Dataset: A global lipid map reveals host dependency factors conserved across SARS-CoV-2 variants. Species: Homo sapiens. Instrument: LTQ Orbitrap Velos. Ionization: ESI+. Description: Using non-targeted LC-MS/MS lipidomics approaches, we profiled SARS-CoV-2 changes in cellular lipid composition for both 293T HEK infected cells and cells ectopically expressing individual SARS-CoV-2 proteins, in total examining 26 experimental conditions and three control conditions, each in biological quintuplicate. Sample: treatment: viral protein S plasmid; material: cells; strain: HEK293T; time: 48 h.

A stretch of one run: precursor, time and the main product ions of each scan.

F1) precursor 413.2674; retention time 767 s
strong (>30%): 301.1707 341.4232 395.4217
medium (5-30%): 175.1825 255.2365 269.1450 273.1511 293.3564 295.1795 324.3079 328.2743 329.3255 331.2691 339.3592 340.4225 342.2767 345.1875 352.7148 353.4170 368.9461 377.3946 381.2458

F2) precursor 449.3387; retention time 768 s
strong (>30%): 364.2410 431.4485
medium (5-30%): 141.1618 192.1098 239.1338 277.8006 281.2757 283.1851 328.2108 331.2875 343.4083 345.4251 350.4167 359.4425 371.2038 373.2059 389.3062 390.2440 391.3569 405.2924 430.3721 432.4246

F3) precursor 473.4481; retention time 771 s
strong (>30%): 415.4143 417.3294 455.3987 456.4106
medium (5-30%): 212.2199 312.1015 313.2447 352.3892 355.1499 361.2513 391.2884 404.3099 413.4482 442.4247 446.7248 457.3485 464.9784
weak (<5%): 307.3388 343.2248 397.3588 429.4270 448.8585

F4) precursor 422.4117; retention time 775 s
strong (>30%): 404.3498 405.3796
medium (5-30%): 125.1508 198.0637 223.1952 268.2777 271.0815 272.2500 303.1259 328.3070 335.3312 337.3204 340.3429 341.3633 362.2524 364.3916 377.4497 378.1212 392.1848
weak (<5%): 309.3829 386.3380 406.4343

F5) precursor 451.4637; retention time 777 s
strong (>30%): 369.2441 391.3365 433.3878
medium (5-30%): 251.2833 279.1221 281.0314 282.2796 284.2523 287.1193 309.0000 347.2404 362.4238 363.3318 365.3652 377.2422 381.3857 383.4318 392.2115 394.3245 405.3708 423.4633 434.4429

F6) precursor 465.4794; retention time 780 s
strong (>30%): 405.0486 447.3570 448.2644
medium (5-30%): 171.0538 172.1707 185.9423 239.2944 297.2622 301.2294 303.3300 315.2138 323.4012 335.0583 344.1844 365.3615 380.9751 382.3877 383.3816 402.4948 406.4847 407.4954 423.2909

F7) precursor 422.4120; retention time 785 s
strong (>30%): 404.2602 405.2754
medium (5-30%): 88.0939 133.0067 145.0941 155.1786 203.1618 216.0888 234.1476 249.0169 268.3082 277.3401 338.1428 348.4190 361.8364 364.6853 365.3458 379.4567 380.3841 390.3723 395.3247 413.2800

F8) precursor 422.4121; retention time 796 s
strong (>30%): 256.2350 322.3742 340.3816 364.2279 404.4368 405.3914
medium (5-30%): 87.0385 127.1242 154.0249 184.1319 251.1455 264.2988 268.9857 281.1225 298.1985 311.3466 335.1775 339.1828 360.0000 362.3151 386.2877 413.4098

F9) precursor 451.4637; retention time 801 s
strong (>30%): 369.1179 433.3681
medium (5-30%): 109.0856 177.1440 195.2188 213.1425 252.2239 279.1873 295.3430 299.3514 333.2065 335.3307 337.3287 352.1992 353.2504 383.2083 391.3475 393.2003 409.3567 415.4146 420.3315 434.3812

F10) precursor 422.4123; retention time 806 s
strong (>30%): 336.8606 404.4639 405.4562
medium (5-30%): 155.9716 162.0643 177.0232 178.1826 216.0891 218.2272 240.1075 249.9780 256.2709 259.3213 296.2150 303.3303 344.1772 345.3817 348.2193 360.2145 362.9520 377.4301 392.1876

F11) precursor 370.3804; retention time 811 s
strong (>30%): 97.0786 108.9286 113.9922 137.8421 153.8080 176.8368 213.1607 213.8428 222.8523 247.2731 328.0850 344.1114

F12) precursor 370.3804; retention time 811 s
strong (>30%): 227.2144 352.3972 353.3185
medium (5-30%): 230.1885 243.2407 288.2639 312.2247
weak (<5%): 86.9963 124.0584 143.1040 149.1497 190.1707 223.1444 226.2132 228.1222 250.3000 264.2161 284.3199 309.3783 334.2564 349.7052 360.1755

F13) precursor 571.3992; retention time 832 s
strong (>30%): 553.3185 554.4792
medium (5-30%): 203.0361 225.2091 229.8628 273.8127 339.0910 367.2677 371.4439 385.2641 405.8888 455.3883 477.2529 484.4825 489.3815 497.0441 511.1939 513.2029 526.6116 547.3023 556.6816 563.0423

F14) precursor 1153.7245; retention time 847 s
strong (>30%): 459.2538 532.5219 631.5087 750.3985 805.5096 868.9918 989.5446 1068.1123 1088.9701 1092.4180 1101.4312 1121.6172 1123.6554
medium (5-30%): 551.6076 798.5268 849.5956 865.5292 1027.3799 1035.5322 1104.0050 1115.6199 1147.8352

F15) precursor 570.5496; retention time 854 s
strong (>30%): 225.1832 272.3243
medium (5-30%): 135.1289 149.1269 152.9803 328.3442 553.4392
weak (<5%): 121.1608 125.0781 137.1544 139.1193 151.1671 207.1993 371.3486 514.6716 552.2551

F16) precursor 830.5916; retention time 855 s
strong (>30%): 570.5311 645.6271 771.5699 812.3542
medium (5-30%): 207.9524 282.8174 415.4545 560.2862 571.5624 576.0969 622.5922 623.8297 646.5955 701.5694 730.9577 734.4833 743.6134 755.9279 770.7875 772.6814 773.4316 798.5655

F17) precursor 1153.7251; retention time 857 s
strong (>30%): 521.7648 983.6620 1037.8438 1068.3058 1071.2582 1072.0504 1093.5833 1124.2106 1135.5166
medium (5-30%): 308.8381 444.4303 520.6920 614.7579 682.7607 797.5256 819.5760 850.4150 856.6094 867.7916 911.3714 1092.1116 1112.8445

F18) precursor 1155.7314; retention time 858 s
strong (>30%): 940.8119 987.4446 1069.2094 1080.5792 1082.8015 1095.5536 1098.1619 1133.1031 1137.5763 1146.3058
medium (5-30%): 335.1736 413.0687 466.9119 605.9812 802.7062 833.3691 840.8510 988.4976 1073.5217 1081.5127 1097.3730 1103.0647

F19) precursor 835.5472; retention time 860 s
strong (>30%): 266.0048 570.5496
medium (5-30%): 120.9667 168.0275 592.5318
weak (<5%): 225.2223 272.2981

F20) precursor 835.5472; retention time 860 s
strong (>30%): 265.9463 570.5278
medium (5-30%): 690.4319 737.7219
weak (<5%): 592.6096 593.4224

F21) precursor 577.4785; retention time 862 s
strong (>30%): 135.0810 279.1788 299.3069
medium (5-30%): 268.2645
weak (<5%): 133.0648 282.2795

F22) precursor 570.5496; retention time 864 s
strong (>30%): 225.1811 272.3210
medium (5-30%): 135.1144 254.3053 328.3936 553.5502
weak (<5%): 121.1130 123.1260 149.1640 151.1508 153.1502 158.1933 172.2072 207.1762 253.0737 310.1617 552.4849

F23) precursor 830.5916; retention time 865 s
strong (>30%): 524.5096 570.5908 571.6154 645.6584 771.6353 772.5991 812.7940
medium (5-30%): 207.9688 283.0530 487.3699 507.4692 523.5337 573.5620 584.3215 623.6025 646.4160 692.8312 745.5920 761.9537 787.5065 794.8622 813.6847

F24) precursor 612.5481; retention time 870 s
strong (>30%): 320.2921 348.3340 530.5178
medium (5-30%): 303.2631 321.2520 331.3701 357.1046 531.5129
weak (<5%): 349.3757 595.5009

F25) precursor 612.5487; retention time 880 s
strong (>30%): 320.2973 348.3908 530.5345 531.5427
medium (5-30%): 321.3785 331.3418 349.4225 357.1179 595.5953
weak (<5%): 356.1816 594.6376

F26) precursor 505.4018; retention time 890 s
strong (>30%): 306.2621 329.2109 487.4675 488.4011 496.9275
medium (5-30%): 188.2191 228.1650 255.1643 305.2406 317.3913 339.2602 351.3613 385.3242 387.7848 417.1567 423.2415 445.3342 447.4959 469.4153 470.1772 473.4510 486.4764

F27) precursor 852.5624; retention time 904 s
strong (>30%): 184.0738 286.9914
medium (5-30%): 101.8825 103.1306 104.1153 133.0941 135.9182 139.0324 190.9129 263.9995 382.6908 412.6815 572.8890 608.6538 764.8482 765.4472 798.3294

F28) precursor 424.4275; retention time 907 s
strong (>30%): 301.1207 407.4042
medium (5-30%): 105.0877 135.0239 140.0977 197.0965 225.2198 264.9265 312.3475 325.3257 328.3909 329.2809 334.2820 338.9937 364.3938 366.3924 379.1926 382.4341 389.2942 392.4263 415.3637
weak (<5%): 242.2339

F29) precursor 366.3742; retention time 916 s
strong (>30%): 366.3741
medium (5-30%): 284.2957

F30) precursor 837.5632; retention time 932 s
strong (>30%): 652.6306
medium (5-30%): 650.7241 777.5538 819.7408
weak (<5%): 184.1321 352.3003 483.3528 533.0851 556.1977 566.6362 579.4374 646.3495 663.6554 716.3933 749.8143 755.0946 755.7541 769.9722 790.6094 794.6350 812.2063 820.3887

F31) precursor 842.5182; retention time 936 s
strong (>30%): 265.9883 577.5989
medium (5-30%): 599.6456 697.6007 744.5612
weak (<5%): 287.0384 576.5527 696.9579

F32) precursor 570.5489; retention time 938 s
strong (>30%): 225.1797 272.2904
medium (5-30%): 121.0971 123.0761 135.0984 137.0624 254.3029 328.3350 496.5583 553.5682
weak (<5%): 125.1532 151.1327 153.1862 158.1394 163.2129 207.2081 514.6599 552.8371

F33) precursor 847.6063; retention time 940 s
strong (>30%): 283.0853 517.2474 553.8580 662.7148 735.7272 746.7560 763.4800 765.5386 788.6671 789.6982 828.7198
medium (5-30%): 459.2496 505.3298 509.2800 566.2402 567.3650 587.5838 604.7036 760.5056 806.2653 811.1407 818.1114

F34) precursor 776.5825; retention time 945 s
strong (>30%): 183.9922 504.3182 522.3404
medium (5-30%): 717.4315 758.5024
weak (<5%): 593.4749

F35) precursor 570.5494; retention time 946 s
strong (>30%): 225.2073 272.3057
medium (5-30%): 121.0982 123.1637 135.0963 149.1422 254.3124 328.3980 496.5915
weak (<5%): 137.1496 514.6719

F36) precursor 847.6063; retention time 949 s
strong (>30%): 222.0883 789.6434
medium (5-30%): 283.0712 284.0857 461.3283 462.5423 488.2798 506.3157 509.0328 543.5706 565.2908 575.6962 746.6853 749.6250 762.4216 788.6113 794.7073 801.9409 828.9112 829.7550 830.8837 839.5933

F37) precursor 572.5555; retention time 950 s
strong (>30%): 225.1631 226.1550 272.2662 273.2608
medium (5-30%): 121.0440 123.1157 135.1021 136.0475 137.0544 149.1134 150.1341 227.2327 254.2580 255.2350 274.2202 328.3864 329.2825 498.6059
weak (<5%): 122.0640 172.1194 173.2035 207.1557

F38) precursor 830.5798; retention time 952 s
strong (>30%): 570.5571 743.5132 772.5660
medium (5-30%): 184.0092 222.0402 265.8583 475.1483 541.3311 571.6473 588.4684 645.6301 732.4767 744.5007 756.8404 757.5958 771.5312 812.5828 813.6707 822.1672
weak (<5%): 315.2056 371.2264 477.2538

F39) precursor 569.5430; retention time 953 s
strong (>30%): 225.1428 271.2818
medium (5-30%): 121.1247 135.0364 149.1121 253.2517 327.2806 495.5802
weak (<5%): 123.1091 125.1427 137.0372 151.1420 157.1533 163.1536 171.0672 207.1172 270.2903 513.5834

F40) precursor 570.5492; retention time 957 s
strong (>30%): 225.1614 272.2739 273.2768
medium (5-30%): 121.1343 123.0551 135.0756 136.0922 137.1253 149.1628 158.1404 226.1715 254.2755 328.3052 496.5718 497.5380 570.5422
weak (<5%): 138.1226 151.1420 153.1334 163.1479 515.4834 554.5388

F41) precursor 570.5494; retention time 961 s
strong (>30%): 225.1585 272.2580
medium (5-30%): 121.0229 123.0557 135.0380 149.1025 254.2603 328.3962 496.4874
weak (<5%): 125.0109 137.0463 151.1589 153.1586 163.0284 207.2031 271.3112

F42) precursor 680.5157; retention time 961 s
strong (>30%): 184.0741
medium (5-30%): 185.0776 186.0784

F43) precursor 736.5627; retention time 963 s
strong (>30%): 595.5004
medium (5-30%): 184.0710 340.2580 550.5248 678.5941 718.6107 719.5051
weak (<5%): 283.3191 339.3867 381.3068 425.2535 450.3712 463.3555 464.4168 482.3486 551.6009 570.7289 586.3354 615.0192 663.6028 677.6172 693.0081

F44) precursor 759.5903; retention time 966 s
strong (>30%): 701.5141
medium (5-30%): 399.3912 572.8310 574.7243 700.5236 702.2628 759.5964
weak (<5%): 184.0943 224.2476 281.0583 573.9143 580.4548 697.7534 699.4264 709.5913 741.6663 749.9882

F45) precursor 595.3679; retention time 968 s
strong (>30%): 253.1720 535.3957 577.4440
medium (5-30%): 238.1201 258.3217 293.3066 311.1096 312.0219 319.2326 322.2776 334.3394 409.3016 423.1505 428.6631 457.4704 496.4030 508.7239 516.1878 533.5633 559.6473 573.5111 578.3357

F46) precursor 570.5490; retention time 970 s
strong (>30%): 225.2252 272.3339
medium (5-30%): 121.1478 123.1396 135.1313 149.1461 207.2558 328.4033
weak (<5%): 137.1757 151.1638 158.1659 514.5897

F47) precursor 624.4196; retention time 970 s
strong (>30%): 537.3977
medium (5-30%): 295.1846 338.3739 339.2277 369.1451 607.0035
weak (<5%): 161.1590 281.1118 283.2872 313.3575 326.3205 342.2162 384.0917 476.4284 507.5340 511.5735 549.7566 553.6226 563.5313 571.7715 575.7466 580.8076

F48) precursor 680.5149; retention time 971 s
strong (>30%): 184.0741
medium (5-30%): 185.0777 186.0785

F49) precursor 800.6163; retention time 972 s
strong (>30%): 146.9825 184.0746 617.4544 712.4890 713.4933
medium (5-30%): 256.2850 339.2921 459.2536 460.2498 461.2563 462.2591 471.2740 595.4764 741.4493 769.3491
weak (<5%): 104.8645 272.2153 325.1890 341.2985 518.3894 526.8815 563.1059

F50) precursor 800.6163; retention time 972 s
strong (>30%): 712.5485 713.5874 741.4851
medium (5-30%): 231.1550 459.3567 460.3252 461.2646 570.5837 617.5038 740.6230 781.5654
weak (<5%): 462.2867 511.2168 569.7313 601.6376 739.6949

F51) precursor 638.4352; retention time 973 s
strong (>30%): 102.1281 514.4612
medium (5-30%): 146.9823
weak (<5%): 474.4709 492.4795

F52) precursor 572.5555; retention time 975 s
strong (>30%): 225.1682 226.1620 272.2751 273.2809
medium (5-30%): 123.0852 135.0150 136.0414 137.0482 149.0331 150.0679 172.1351 227.2136 254.2133 255.2434 274.2533 328.3005 329.2920 497.5439 498.5996
weak (<5%): 121.0402 124.0379 207.2322

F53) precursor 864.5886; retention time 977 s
strong (>30%): 257.9979 607.5518 804.5773
medium (5-30%): 275.1714 582.2560 604.6533 606.2533 679.6395 719.5140 723.5988 763.5225 777.3229 779.6014 802.5950 803.7056 805.6719 806.4117 826.5044 828.4904 832.5272 846.6134 848.4020

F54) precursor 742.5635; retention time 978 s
strong (>30%): 683.5038
medium (5-30%): 184.0827 535.6547 559.5432 570.6792 724.7483
weak (<5%): 404.3586 557.5773 601.7565 606.8121 612.2675 618.5596 684.7377 686.8984

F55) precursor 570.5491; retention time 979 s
strong (>30%): 225.2053
medium (5-30%): 121.0736 123.1144 135.1768 137.1200 149.0790 151.1357 158.2028 496.5728 514.7968
weak (<5%): 125.1462 272.9688

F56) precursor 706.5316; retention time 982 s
strong (>30%): 184.0740
medium (5-30%): 185.0776 186.0784
weak (<5%): 184.0535

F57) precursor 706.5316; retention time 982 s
strong (>30%): 184.0130 185.0439
medium (5-30%): 186.0544

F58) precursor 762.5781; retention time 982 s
strong (>30%): 184.0741
medium (5-30%): 104.0523 147.9314 195.0035 256.8600 323.9436 415.4500 428.8978 443.0075 477.7020 502.4307 579.8205 637.2641 650.2140 697.6287 706.3408

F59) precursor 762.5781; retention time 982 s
strong (>30%): 184.0188 576.8386 577.6166 621.6224 704.6123
medium (5-30%): 185.0794 450.4481 467.2601 476.4440 522.5247 550.4777 563.6935 575.6058 584.1346 675.6473 703.8906 716.1616 744.6070 745.7776
weak (<5%): 332.2332 568.7253 720.3508

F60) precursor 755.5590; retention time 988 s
strong (>30%): 184.0740 570.5502
medium (5-30%): 185.0777 222.0147 755.5678
weak (<5%): 95.0859 121.1020 125.0003 199.8514 225.2225 272.2932 285.2565 299.2587 306.0155 346.3332 368.7816 642.3749 666.6761
